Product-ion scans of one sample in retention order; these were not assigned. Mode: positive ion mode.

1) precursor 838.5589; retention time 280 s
minor: 184.0750; 820.5542 | dominant: 838.5587

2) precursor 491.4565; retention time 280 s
trace: 390.3800; 408.2337; 352.3236; 392.2799; 55.0553; 149.0231; 84.0914; 473.3369; 101.0741; 56.0601; 84.0827; 83.0823 | minor: 101.1133; 123.1153 | major: 100.1123; 418.3707 | dominant: 491.4584

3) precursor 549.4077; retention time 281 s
trace: 159.1193; 133.1036; 273.1263 | minor: 204.9783; 377.1220 | major: 549.4097 | dominant: 489.2488; 317.1089

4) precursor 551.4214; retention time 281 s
minor: 317.0984; 145.1004 | major: 169.1007; 121.1026; 489.2552; 391.2805; 133.1020; 429.3070 | dominant: 119.0844; 491.2350

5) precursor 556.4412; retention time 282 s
trace: 133.0849; 89.0586 | major: 371.2307 | dominant: 556.4385

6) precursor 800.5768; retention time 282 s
trace: 781.5555 | major: 184.0732 | dominant: 782.5688; 800.5807

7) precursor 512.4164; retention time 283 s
trace: 375.3529; 71.0841; 89.0644; 133.0846 | minor: 177.1101 | major: 327.2008; 495.4045 | dominant: 512.4224

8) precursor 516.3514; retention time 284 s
trace: 147.0790; 395.9718; 233.1859 | minor: 443.3633; 471.3317; 271.1537 | dominant: 516.3533

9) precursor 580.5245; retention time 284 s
trace: 88.1135 | minor: 563.4759; 405.3712; 517.2802 | major: 580.5225; 527.4688; 563.5195; 447.4248; 527.5026 | dominant: 545.4928

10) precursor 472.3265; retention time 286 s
minor: 121.0669 | major: 427.3017; 315.1886 | dominant: 472.3223

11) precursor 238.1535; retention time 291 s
minor: 84.0793; 193.1619 | major: 196.1415 | dominant: 238.1513

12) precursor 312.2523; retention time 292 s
trace: 57.0784; 195.1207; 73.0392 | minor: 73.0293; 121.0696; 249.1626; 229.1578; 165.0910 | major: 267.1472; 295.1916; 133.0807; 239.1461; 295.2211 | dominant: 312.2535; 183.1011

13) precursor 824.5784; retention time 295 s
trace: 641.5160; 806.6550 | major: 184.0727 | dominant: 824.5760; 806.5695

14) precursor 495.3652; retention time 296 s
minor: 153.0522; 419.3393; 125.0641 | major: 495.3700; 413.2856 | dominant: 413.2677; 419.3560

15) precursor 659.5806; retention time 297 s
trace: 599.4363 | minor: 599.4218; 102.1245 | dominant: 659.5856

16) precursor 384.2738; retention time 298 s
trace: 121.0633 | major: 227.1358 | dominant: 384.2732; 255.1226

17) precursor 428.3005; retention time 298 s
minor: 383.2898; 299.1424; 100.1128; 209.1195 | major: 102.1290; 271.1577; 88.1159 | dominant: 428.2993

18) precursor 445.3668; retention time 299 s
trace: 427.3634; 193.0863; 100.1177; 97.1030; 221.1115; 177.0900 | minor: 289.2885; 315.1763; 165.0992; 139.0726; 217.1148 | major: 428.3205; 307.3026 | dominant: 445.3654

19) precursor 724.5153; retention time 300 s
minor: 665.5054; 665.4636; 100.1155; 184.0712 | major: 665.4072 | dominant: 724.5215

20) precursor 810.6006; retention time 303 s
trace: 751.4341; 698.5198; 793.5441; 750.5120; 697.5322; 774.5079; 774.5394 | minor: 750.4650; 752.5247 | major: 184.0727 | dominant: 810.6009; 792.5927

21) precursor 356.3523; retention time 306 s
trace: 100.1131 | minor: 339.2520; 311.1706; 89.0632; 209.1271; 88.1171; 283.1752; 339.2630; 321.2675 | major: 283.2613; 121.0629; 165.0938 | dominant: 227.1275; 356.3524

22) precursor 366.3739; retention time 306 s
trace: 201.0471; 279.1171; 100.1152 | minor: 88.1114 | major: 284.2939; 279.0956 | dominant: 366.3735

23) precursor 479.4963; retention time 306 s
trace: 84.0790 | minor: 88.0771 | major: 89.1156 | dominant: 88.1126

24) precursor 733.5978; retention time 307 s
major: 184.0736; 733.5897 | dominant: 675.5425

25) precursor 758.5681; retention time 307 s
trace: 639.4806; 697.5271; 698.4966; 124.9954; 104.1086 | minor: 698.5524 | major: 184.0719; 698.5226 | dominant: 758.5693

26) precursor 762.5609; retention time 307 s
minor: 745.5060; 675.5201 | major: 762.5588; 184.0768 | dominant: 675.5488

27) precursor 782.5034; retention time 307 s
trace: 514.4483; 623.4918; 617.4048; 599.4528 | minor: 514.4672; 764.5226; 723.4656 | major: 638.4540; 184.0726; 764.5538 | dominant: 697.5189; 782.5039

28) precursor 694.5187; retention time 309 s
minor: 579.5086; 664.9777 | major: 579.5366 | dominant: 694.5215

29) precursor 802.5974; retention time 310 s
trace: 740.4916 | major: 184.0724 | dominant: 784.5836; 802.5911

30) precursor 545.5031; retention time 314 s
trace: 545.3038 | minor: 545.3812; 545.5220; 545.3516; 545.3351 | dominant: 545.4975

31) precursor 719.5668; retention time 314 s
trace: 683.5802 | major: 184.0727 | dominant: 719.5696

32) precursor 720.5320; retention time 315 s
trace: 185.0776; 691.4922; 262.2508; 680.4146; 313.1423; 280.2682; 628.9918; 346.0153; 680.4472; 391.2859; 461.8112; 167.0402 | minor: 518.4871; 500.4857; 690.9967; 184.0731 | dominant: 720.5334

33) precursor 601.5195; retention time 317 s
trace: 177.1134; 416.2466; 178.1104 | minor: 415.2515 | dominant: 601.5195

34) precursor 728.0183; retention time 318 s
trace: 500.4955; 544.4868; 124.9982 | minor: 469.2787; 518.5094 | major: 184.0727; 668.4774 | dominant: 728.0240

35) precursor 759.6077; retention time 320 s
major: 184.0735 | dominant: 701.5598

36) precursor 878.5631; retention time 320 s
trace: 723.5198 | major: 878.5735; 861.5544 | dominant: 601.5210

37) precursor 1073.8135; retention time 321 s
trace: 724.5574; 540.4539; 724.5284 | minor: 540.4861 | major: 664.4684 | dominant: 723.5427; 1073.8125

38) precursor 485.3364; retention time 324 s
minor: 424.9927 | dominant: 485.3396

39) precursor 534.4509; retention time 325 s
trace: 144.1093 | minor: 474.2848 | dominant: 88.1149

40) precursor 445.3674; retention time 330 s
trace: 179.0664; 316.1815; 289.2805; 186.1276; 427.3562; 137.1288; 291.1957; 161.0945; 153.1619; 149.1363; 185.1161 | minor: 417.3726; 139.0779; 289.2979; 428.3774; 428.3320; 428.3437 | dominant: 445.3724

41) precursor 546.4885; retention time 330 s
minor: 124.1205; 55.0560; 83.0894 | major: 487.2736; 473.4149; 123.1217 | dominant: 100.1130

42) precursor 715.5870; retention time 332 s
trace: 697.5392; 325.1961 | minor: 519.4887 | dominant: 184.0733

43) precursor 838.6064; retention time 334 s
trace: 577.5270; 753.5791 | minor: 753.5162; 820.6161 | major: 578.5209; 838.5955; 184.0725 | dominant: 780.5532

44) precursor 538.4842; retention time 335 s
trace: 85.0313; 252.2644; 502.4834; 521.3284; 478.2047 | minor: 520.5102; 264.2693; 88.1135 | dominant: 538.4841

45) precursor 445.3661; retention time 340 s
trace: 179.0685; 177.0853; 71.0851; 109.1049 | minor: 139.0824; 428.4017; 316.1826; 316.1996; 316.2547; 315.1738; 139.0726; 417.3791; 185.1202 | major: 428.3038; 427.3690; 307.3025; 289.2941 | dominant: 445.3651

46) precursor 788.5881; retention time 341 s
major: 184.0728 | dominant: 730.5403; 788.5900

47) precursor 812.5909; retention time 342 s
trace: 671.4990 | minor: 627.5322; 794.6264; 752.4906; 629.5159; 794.6047; 533.4935 | major: 812.5887; 184.0731; 794.5863 | dominant: 754.5393

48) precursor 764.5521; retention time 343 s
trace: 617.1765; 705.5944; 623.5128; 623.5358 | minor: 542.4856; 726.5747; 581.4680; 623.4917; 617.1945; 726.5405; 623.4459 | major: 725.5560; 184.0735; 666.4839; 579.5325 | dominant: 764.5589

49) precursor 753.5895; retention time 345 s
trace: 726.5522; 703.5844; 570.4693; 548.5129; 570.4534; 125.0012 | minor: 694.4661 | major: 184.0726 | dominant: 753.5860

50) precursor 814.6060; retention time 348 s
minor: 184.0743; 755.4960 | major: 814.6116 | dominant: 756.5541

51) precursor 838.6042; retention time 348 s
minor: 184.0731 | major: 838.6124 | dominant: 780.5565

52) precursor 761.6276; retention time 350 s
major: 184.0738; 761.6176 | dominant: 703.5749

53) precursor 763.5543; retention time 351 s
trace: 703.5710; 704.0126; 444.2235; 682.4537; 578.5314; 186.0755 | minor: 733.5404; 185.0747; 666.4827; 542.4932; 734.0484; 621.4708 | major: 704.5815; 184.0734; 622.4905; 725.5626 | dominant: 705.5811; 763.5504

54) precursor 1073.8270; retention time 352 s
trace: 865.5269; 703.5753; 520.5131; 865.5022; 502.4982; 692.9988; 723.0576; 693.0208; 693.5134; 814.0885; 725.5423 | minor: 722.5472 | dominant: 1073.8300

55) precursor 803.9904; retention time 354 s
minor: 619.4782; 745.5553; 743.4643; 603.5289; 782.5581; 146.9827; 782.5783; 503.3092; 783.5345; 785.5867 | major: 184.0749; 621.4846; 745.4706; 413.2699; 783.5883; 745.4883 | dominant: 620.4739; 744.4683

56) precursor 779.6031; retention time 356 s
minor: 595.4651; 146.9811; 574.5019; 574.4822; 720.5049; 777.1198; 573.4937 | major: 719.4615 | dominant: 720.4668; 596.4707; 184.0719

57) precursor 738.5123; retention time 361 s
trace: 568.4944; 450.2988; 679.5074; 546.5319; 472.2442 | minor: 666.4791; 549.4962; 184.0715; 692.5084; 313.2740; 542.4891; 679.4768 | major: 725.5564 | dominant: 597.4860

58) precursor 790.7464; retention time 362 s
trace: 645.4818; 769.4958; 753.5814; 605.5425; 707.5395; 601.5057 | minor: 404.3911; 703.5773; 692.5014; 693.5002 | major: 369.3539; 649.5187; 751.5716; 752.5809; 731.4633; 607.4696 | dominant: 732.5552; 184.0732

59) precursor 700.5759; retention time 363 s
trace: 680.4000; 665.4947; 282.2680; 282.2870 | minor: 683.4985; 502.5059; 339.2892; 647.5144; 184.0650 | major: 264.2675; 700.5657; 683.4664 | dominant: 682.5646; 520.5085

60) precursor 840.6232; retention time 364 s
minor: 184.0723 | major: 840.6209 | dominant: 782.5681

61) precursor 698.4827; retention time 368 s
trace: 547.4090 | minor: 557.4922 | major: 119.0867; 698.4860; 681.4513 | dominant: 681.4763

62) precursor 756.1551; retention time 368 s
trace: 754.1508; 185.0732 | dominant: 184.0736

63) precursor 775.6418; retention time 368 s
minor: 522.5203; 717.5739; 579.5358 | major: 716.4777; 717.5629; 717.6188; 580.5317 | dominant: 717.5985; 184.0697

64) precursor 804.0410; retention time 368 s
trace: 413.2545; 745.5014; 86.0995 | minor: 185.0791; 783.6097; 758.5778; 621.5062; 599.5070; 784.5511; 124.9970 | major: 621.4863; 745.4731; 784.5818; 782.5969 | dominant: 184.0733; 782.5613; 783.5698

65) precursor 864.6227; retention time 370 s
minor: 184.0735 | major: 864.6282 | dominant: 806.5695

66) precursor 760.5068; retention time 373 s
trace: 758.1484 | minor: 186.0778; 125.0001 | major: 185.0765 | dominant: 184.0734

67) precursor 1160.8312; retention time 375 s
trace: 721.4709; 598.4835; 721.4888; 722.4778; 597.4903 | minor: 783.5728; 184.0756 | major: 759.5776; 782.5776; 781.5533; 804.5506; 805.5453; 782.5481 | dominant: 780.5580; 1160.8363; 758.5673

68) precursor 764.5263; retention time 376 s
trace: 184.0729 | major: 579.5353 | dominant: 764.5283; 623.5037

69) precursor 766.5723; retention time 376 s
trace: 624.5081 | minor: 581.5406 | major: 184.0735; 625.5125 | dominant: 766.5696; 758.5698

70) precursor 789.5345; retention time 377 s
trace: 527.3221; 661.4285; 661.9396; 575.5110; 163.0090; 478.3143; 784.5599; 772.5719; 688.2601; 575.4941 | minor: 184.0736; 526.3231; 478.3323; 502.3286; 604.5405 | dominant: 789.5433

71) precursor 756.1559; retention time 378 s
trace: 185.0804; 502.3285 | minor: 124.9999 | dominant: 184.0732

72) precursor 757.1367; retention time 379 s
trace: 496.3313 | minor: 185.0775; 755.5397; 125.0018 | dominant: 184.0732

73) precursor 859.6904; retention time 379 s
trace: 760.5596 | minor: 759.5712; 185.0752; 859.6949 | dominant: 758.5699; 184.0732

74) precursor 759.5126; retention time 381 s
trace: 86.0981 | minor: 125.0000; 757.1517 | major: 185.0763 | dominant: 184.0732

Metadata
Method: QTOF positive mode
Run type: pooled QC
Data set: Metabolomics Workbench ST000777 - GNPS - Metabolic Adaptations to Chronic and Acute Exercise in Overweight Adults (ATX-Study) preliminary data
